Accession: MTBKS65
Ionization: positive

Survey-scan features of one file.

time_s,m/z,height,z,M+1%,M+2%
175,269.948,3.7e3,-,-,-
175,821.892,3.6e3,-,-,-
175,1234.556,2.5e3,-,-,-
175,203.089,1.9e3,-,-,-
175,1107.708,1.8e3,-,-,-
177,307.989,3.9e3,-,-,-
177,405.209,3.6e3,-,-,-
177,311.007,1.5e3,-,-,-
178,379.038,5.9e3,-,-,-
178,309.986,2.8e3,-,-,-
178,376.046,1.9e3,-,-,-
178,1124.798,1.7e3,-,-,-
180,378.040,4.1e3,-,-,-
180,235.186,2.4e3,-,-,-
180,641.246,1.4e3,-,-,-
182,810.841,7.0e3,-,-,-
182,1101.557,2.0e3,-,-,-
184,304.642,1.6e4,-,-,-
184,267.951,1.4e4,-,-,-
184,154.001,5.6e3,-,-,-
184,1102.637,4.6e3,1,34,-
184,1217.519,3.8e3,-,-,-
184,1124.538,3.7e3,-,-,-
184,811.343,3.3e3,-,-,-
184,986.309,3.2e3,-,-,-
184,561.852,2.0e3,-,-,-
184,810.476,2.0e3,-,-,-
184,1126.618,1.5e3,-,-,-
186,312.998,6.4e3,-,-,-
186,1280.558,2.2e3,-,-,-
186,308.010,2.0e3,-,-,-
186,405.188,1.8e3,-,-,-
186,608.759,1.8e3,-,-,-
186,280.006,1.6e3,-,-,-
186,1123.458,1.4e3,-,-,-
188,609.228,3.0e3,-,-,-
188,1116.558,1.9e3,-,-,-
188,305.147,1.4e3,-,-,-
188,405.439,9.3e2,-,-,-
190,379.038,5.8e3,-,-,-
190,834.863,9.1e2,-,-,-
192,311.001,1.9e4,-,-,-
192,812.380,1.7e3,-,-,-
194,313.991,3.4e3,-,-,-
194,269.948,3.2e3,-,-,-
194,1115.022,3.0e3,-,-,-
194,642.275,2.6e3,-,-,-
194,985.314,1.9e3,-,-,-
194,304.629,1.5e3,-,-,-
197,609.230,2.9e3,-,-,-
197,203.089,1.6e3,-,-,-
197,1218.611,1.6e3,-,-,-
199,309.004,1.9e4,-,-,-
199,378.041,3.7e3,-,-,-
199,223.487,1.6e3,-,-,-
199,611.309,1.6e3,-,-,-
202,984.312,2.7e3,-,-,-
202,154.001,2.7e3,-,-,-
202,309.986,2.4e3,-,-,-
202,223.485,2.2e3,-,-,-
202,811.942,1.5e3,-,-,-
204,1102.636,4.4e3,-,-,-
204,117.590,2.2e3,-,-,-
204,380.040,1.4e3,-,-,-
206,551.354,2.3e3,-,-,-
207,308.003,1.7e4,-,-,-
207,312.998,9.0e3,-,-,-
207,1279.558,3.5e3,1,53,-
207,1419.694,2.5e3,-,-,-
207,1114.522,2.3e3,-,-,-
207,1118.652,2.2e3,-,-,-
207,1107.708,2.1e3,-,-,-
207,405.219,1.9e3,-,-,-
209,309.004,2.4e4,-,-,-
209,267.951,1.6e4,-,-,-
209,1123.717,1.5e4,-,-,-
209,380.032,1.1e4,-,-,-
209,1123.535,6.0e3,-,-,-
209,304.646,5.7e3,-,-,-
209,307.989,4.3e3,-,-,-
209,1220.565,4.2e3,-,-,-
209,1217.519,4.1e3,-,-,-
209,405.461,4.0e3,-,-,-
209,313.992,3.8e3,-,-,-
209,1337.880,3.6e3,-,-,-
209,811.458,3.3e3,-,-,-
209,376.046,2.1e3,-,-,-
209,1142.665,2.0e3,-,-,-
211,265.953,1.8e4,-,-,-
211,1080.889,7.0e3,-,-,-
211,153.999,4.9e3,-,-,-
211,117.590,3.4e3,-,-,-
211,265.948,3.2e3,-,-,-
211,829.892,3.1e3,-,-,-
211,625.250,2.6e3,-,-,-
211,309.011,1.5e3,-,-,-
213,1101.617,8.7e3,-,-,-
213,378.031,5.9e3,-,-,-
213,611.277,4.4e3,-,-,-
213,117.589,3.6e3,-,-,-
213,561.861,2.9e3,-,-,-
213,843.408,2.8e3,-,-,-
213,818.870,2.2e3,-,-,-
215,269.947,4.3e3,-,-,-
215,307.989,3.4e3,-,-,-
217,265.954,1.3e4,-,-,-
217,312.998,6.8e3,-,-,-
217,154.000,3.3e3,-,-,-
221,609.229,2.6e3,-,-,-
222,380.033,7.4e3,-,-,-
222,1122.547,2.1e3,2,91,-
222,1139.580,1.4e3,-,-,-
222,265.956,1.3e3,-,-,-
222,405.470,1.3e3,-,-,-
224,818.396,4.2e3,2,76,-
224,223.485,2.6e3,-,-,-
224,308.977,2.3e3,-,-,-
224,811.940,1.9e3,-,-,-
224,382.029,1.6e3,-,-,-
224,310.008,1.5e3,-,-,-
224,642.274,1.4e3,-,-,-
224,1115.481,1.2e3,-,-,-
226,1495.835,4.3e3,-,-,-
226,1279.558,3.0e3,-,-,-
226,304.629,2.5e3,-,-,-
226,380.023,1.4e3,-,-,-
229,203.096,2.4e3,-,-,-
229,611.300,2.0e3,-,-,-
230,1124.721,9.8e3,-,-,-
230,269.948,3.5e3,-,-,-
230,1103.618,1.8e3,-,-,-
230,1101.557,1.7e3,-,-,-
232,309.004,2.2e4,1,6,96
232,267.951,1.3e4,-,-,-
232,1419.189,2.8e3,-,-,-
232,154.001,2.6e3,-,-,-
234,203.096,2.5e3,-,-,-
234,154.999,2.0e3,-,-,-
236,312.998,5.4e3,-,-,-
236,269.947,3.0e3,-,-,-
236,308.009,1.8e3,-,-,-
236,1234.549,1.6e3,-,-,-
236,610.319,1.4e3,-,-,-
238,188.019,2.0e3,-,-,-
238,609.324,1.6e3,-,-,-
239,309.004,1.7e4,1,8,-
239,311.999,3.8e3,-,-,-
242,1127.693,3.4e3,-,-,-
242,1126.547,2.9e3,-,-,-
242,821.892,2.3e3,-,-,-
242,607.240,1.6e3,-,-,-
244,306.979,1.3e3,-,-,-
246,265.953,1.3e4,-,-,-
247,834.392,2.1e3,-,-,-
247,203.089,1.7e3,-,-,-
249,405.711,1.7e3,-,-,-
251,267.951,1.4e4,-,-,-
251,154.001,2.9e3,-,-,-
251,405.219,2.1e3,-,-,-
253,380.032,9.9e3,-,-,-
253,1218.470,2.1e3,-,-,-
253,155.000,1.7e3,-,-,-
256,236.184,2.4e4,-,-,-
256,265.954,1.3e4,-,-,-
256,377.041,7.1e3,-,-,-
256,819.416,5.6e3,-,-,-
256,1280.555,2.9e3,-,-,-
256,405.698,2.6e3,-,-,-
257,308.009,1.5e3,-,-,-
257,405.465,1.0e3,-,-,-
259,1217.605,2.2e3,-,-,-
261,829.390,2.7e3,-,-,-
261,1115.524,2.3e3,-,-,-
263,309.004,1.9e4,-,-,-
263,269.948,4.1e3,-,-,-
263,378.044,2.0e3,-,-,-
264,609.229,3.8e3,-,-,-
264,203.096,2.6e3,-,-,-
264,811.458,2.1e3,-,-,-
266,1125.610,4.8e3,-,-,-
266,308.977,2.6e3,-,-,-
266,625.253,1.4e3,-,-,-
269,265.954,1.5e4,-,-,-
269,1116.055,4.3e3,-,-,-
269,611.277,4.1e3,-,-,-
269,381.036,2.4e3,-,-,-
269,812.920,1.7e3,-,-,-
269,154.001,1.5e3,-,-,-
271,311.001,2.2e4,-,-,-
271,304.645,5.4e3,-,-,-
271,154.000,3.7e3,-,-,-
271,378.040,3.1e3,-,-,-
271,305.143,3.0e3,-,-,-
271,154.999,2.6e3,-,-,-
271,309.986,2.0e3,-,-,-
273,304.629,2.5e3,-,-,-
273,1101.559,2.1e3,-,-,-
273,562.363,2.0e3,-,-,-
274,236.184,2.5e4,-,-,-
274,309.005,1.5e4,-,-,-
274,378.029,3.6e3,-,-,-
274,267.954,1.9e3,-,-,-
274,1118.654,1.4e3,-,-,-
274,843.435,1.2e3,-,-,-
276,308.997,3.6e3,-,-,-
276,818.897,2.7e3,-,-,-
276,1140.578,1.7e3,-,-,-
276,811.944,1.3e3,-,-,-
278,309.004,2.0e4,-,-,-
278,821.892,2.9e3,-,-,-
278,1081.554,2.7e3,-,-,-
278,1107.706,2.6e3,-,-,-
278,117.590,2.5e3,-,-,-
278,382.029,2.2e3,-,-,-
278,1103.624,2.1e3,-,-,-
278,312.991,1.6e3,-,-,-
280,1123.052,1.5e3,1,102,-
282,818.397,4.0e3,-,-,-
282,310.994,3.0e3,-,-,-
282,818.870,2.0e3,-,-,-
282,304.650,1.7e3,-,-,-
282,405.217,1.5e3,-,-,-
284,812.405,3.5e3,-,-,-
284,154.997,3.1e3,-,-,-
284,611.300,2.9e3,-,-,-
284,188.017,1.2e3,-,-,-
286,267.951,1.3e4,-,-,-
286,550.828,2.2e3,-,-,-
286,609.324,2.1e3,-,-,-
288,1139.583,1.7e3,-,-,-
290,810.336,7.7e3,-,-,-
290,1101.633,7.4e3,-,-,-
290,377.041,5.5e3,-,-,-
290,154.001,5.5e3,-,-,-
290,1123.535,5.3e3,-,-,-
290,309.986,2.8e3,-,-,-
290,810.476,1.8e3,-,-,-
291,1123.716,1.3e4,-,-,-
293,1116.056,4.0e3,-,-,-
293,1125.724,3.0e3,-,-,-
293,117.590,2.6e3,-,-,-
293,1127.691,2.0e3,-,-,-
293,203.094,1.9e3,-,-,-
296,155.000,1.8e3,-,-,-
298,986.308,2.6e3,-,-,-
298,117.590,1.9e3,-,-,-
300,267.951,1.4e4,-,-,-
300,1081.221,3.3e3,-,-,-
300,821.390,3.2e3,-,-,-
300,308.977,2.6e3,-,-,-
300,812.377,1.6e3,-,-,-
301,307.989,2.4e3,-,-,-
301,1218.608,1.7e3,-,-,-
301,1217.640,1.3e3,-,-,-
303,811.901,5.0e3,-,-,-
303,1419.189,3.1e3,-,-,-
303,818.898,3.0e3,-,-,-
303,550.852,2.7e3,-,-,-
303,1125.761,2.1e3,-,-,-
305,267.951,1.2e4,-,-,-
305,153.998,3.5e3,-,-,-
305,1218.461,2.2e3,-,-,-
307,311.002,1.3e4,-,-,-
307,376.043,3.2e3,-,-,-
307,608.266,2.8e3,-,-,-
307,305.138,1.5e3,-,-,-
309,822.411,3.9e3,-,-,-
309,308.997,2.9e3,-,-,-
309,642.273,1.4e3,-,-,-
309,1140.585,1.3e3,-,-,-
309,380.022,1.2e3,-,-,-
311,561.851,2.3e3,-,-,-
313,1220.564,3.0e3,-,-,-
313,1361.211,1.1e3,-,-,-
315,609.229,3.6e3,-,-,-
317,307.989,3.1e3,-,-,-
317,117.589,2.8e3,-,-,-
318,265.954,1.5e4,-,-,-
318,267.951,1.3e4,-,-,-
318,380.032,1.0e4,1,23,-
318,312.998,7.3e3,-,-,-
318,810.341,5.8e3,-,-,-
318,304.645,5.3e3,2,22,-
318,154.001,4.4e3,-,-,-
318,631.263,2.1e3,-,-,-
318,1103.610,2.0e3,-,-,-
318,1124.798,1.8e3,-,-,-
318,1114.483,1.6e3,-,-,-
320,309.004,2.0e4,1,6,103
320,405.209,4.5e3,-,-,-
320,203.096,2.3e3,-,-,-
320,1102.561,1.6e3,-,-,-
320,155.000,1.4e3,-,-,-
320,304.625,1.2e3,-,-,-
323,1337.878,3.8e3,-,-,-
323,1139.569,1.9e3,-,-,-
323,235.187,1.0e3,-,-,-
325,844.458,4.5e3,-,-,-
325,308.010,1.7e3,-,-,-
327,1127.692,2.9e3,-,-,-
327,625.251,1.6e3,-,-,-
328,405.452,2.9e3,-,-,-
328,987.312,1.9e3,-,-,-
328,811.838,9.7e2,-,-,-
330,405.209,4.6e3,-,-,-
330,834.911,3.5e3,-,-,-
330,1080.221,2.4e3,-,-,-
330,843.409,1.8e3,-,-,-
330,811.942,1.2e3,-,-,-
330,380.037,1.1e3,-,-,-
332,609.238,1.4e4,-,-,-
332,267.951,1.3e4,-,-,-
332,1123.536,5.1e3,1,66,-
332,1102.637,3.8e3,-,-,-
332,657.265,3.7e3,-,-,-
332,405.218,1.8e3,-,-,-
334,810.341,6.0e3,2,91,-
334,540.612,5.4e3,3,84,-
334,811.440,4.3e3,-,-,-
334,1218.472,2.3e3,-,-,-
334,1217.473,1.9e3,-,-,-
334,1124.797,1.5e3,-,-,-
337,1280.561,2.0e3,-,-,-
337,203.088,1.9e3,-,-,-
339,309.004,1.4e4,-,-,-
339,378.029,4.8e3,-,-,-
339,550.828,2.0e3,-,-,-
339,821.361,1.8e3,-,-,-
339,1280.554,1.7e3,-,-,-
342,1125.725,3.2e3,-,-,-
342,154.000,2.9e3,-,-,-
342,835.408,2.5e3,-,-,-
342,308.977,1.4e3,-,-,-
344,312.998,5.5e3,-,-,-
344,269.948,3.1e3,-,-,-
346,313.992,3.6e3,-,-,-
346,829.390,3.1e3,-,-,-
348,1233.549,2.7e3,1,71,-
348,1115.521,2.2e3,-,-,-
348,818.369,2.0e3,-,-,-
348,1114.974,1.3e3,-,-,-
350,311.002,1.4e4,-,-,-
350,117.590,3.2e3,-,-,-
350,1218.468,2.2e3,-,-,-
352,1102.617,4.9e3,-,-,-
352,642.274,2.6e3,-,-,-
352,1123.052,2.2e3,-,-,-
352,1118.650,1.7e3,-,-,-
354,309.004,2.4e4,-,-,-
354,311.001,2.2e4,-,-,-
354,265.954,1.4e4,-,-,-
354,380.032,1.1e4,1,23,-
354,1124.721,9.6e3,-,-,-
354,312.998,6.8e3,-,-,-
354,405.209,3.9e3,-,-,-
354,1362.766,3.7e3,-,-,-
354,405.460,3.0e3,-,-,-
354,269.948,2.9e3,-,-,-
354,1217.605,2.2e3,-,-,-
354,203.088,2.0e3,-,-,-
354,1217.641,2.0e3,-,-,-
354,1101.560,1.8e3,-,-,-
354,551.338,1.4e3,-,-,-
354,154.999,1.4e3,-,-,-
354,607.240,1.3e3,-,-,-
356,1080.889,3.6e3,-,-,-
358,1279.557,2.5e3,-,-,-
359,311.002,1.4e4,-,-,-
359,265.954,1.0e4,-,-,-
359,265.949,2.1e3,-,-,-
359,1102.562,1.2e3,-,-,-
361,818.898,2.3e3,-,-,-
361,405.698,2.0e3,-,-,-
361,821.866,1.2e3,-,-,-
367,309.004,1.4e4,-,-,-
371,810.339,6.0e3,-,-,-
373,281.074,2.8e4,-,-,-
373,495.156,2.6e4,-,-,-
373,289.091,2.4e4,-,-,-
373,284.080,1.5e4,-,-,-
374,361.134,1.5e4,-,-,-
374,258.110,1.3e4,-,-,-
377,540.612,1.6e4,-,-,-
378,298.062,2.1e4,-,-,-
380,495.114,2.2e4,-,-,-
380,565.155,2.2e4,-,-,-
380,427.083,8.6e3,-,-,-
380,214.051,7.7e3,-,-,-
381,147.076,2.7e4,-,-,-
386,198.097,2.1e4,-,-,-
386,494.138,1.9e4,-,-,-
386,476.160,1.9e4,-,-,-
387,432.171,2.8e4,-,-,-
387,446.187,2.7e4,-,-,-
387,381.069,2.4e4,-,-,-
387,361.145,2.2e4,-,-,-
387,157.097,1.9e4,-,-,-
387,541.141,1.9e4,-,-,-
389,712.199,2.9e4,2,62,-
389,490.161,2.3e4,-,-,-
